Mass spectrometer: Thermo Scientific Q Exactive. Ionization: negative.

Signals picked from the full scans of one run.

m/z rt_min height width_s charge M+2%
265.043 13.60 8.0e5 14 - -
466.107 13.60 4.1e5 7 1 -
239.017 13.63 9.4e5 22 1 9
235.954 13.63 2.0e5 8 - -
194.906 13.65 1.2e6 19 - -
242.052 13.65 3.8e5 7 - -
111.009 13.71 7.9e5 23 1 16
96.939 13.71 7.3e5 5 - -
277.033 13.74 3.2e5 10 - -
106.041 13.74 2.7e5 12 - -
482.962 13.74 2.3e5 23 - -
96.932 13.74 2.1e5 8 - -
96.999 13.77 8.4e5 10 - -
88.988 13.77 2.6e5 86 - -
412.167 13.77 2.1e5 14 - -
197.895 13.80 3.3e5 24 - -
135.021 13.80 2.7e5 23 - -
292.924 13.82 1.4e6 20 - -
413.171 13.82 1.3e6 12 1 -
216.929 13.82 1.3e6 35 - -
353.150 13.82 1.2e6 13 - -
451.127 13.82 5.9e5 12 - -
132.946 13.82 2.3e5 34 - -
254.959 13.82 2.1e5 29 - -
334.880 13.82 2.1e5 27 - -
390.901 13.82 1.9e5 19 - -
98.974 13.85 6.7e5 39 - -
74.025 13.85 6.5e5 59 - -
314.906 13.85 5.2e5 34 - -
97.006 13.85 4.1e5 8 - -
412.883 13.85 3.9e5 32 - -
198.918 13.85 2.1e5 37 - -
97.000 13.88 1.3e6 8 - -
78.981 13.88 2.2e5 13 - -
96.939 13.94 1.3e6 15 - -
78.936 13.94 2.3e5 27 - -
97.006 13.96 3.1e5 17 - -
140.963 13.96 2.1e5 20 - -
211.001 13.99 2.3e5 17 - -
96.939 14.02 1.0e6 13 - -
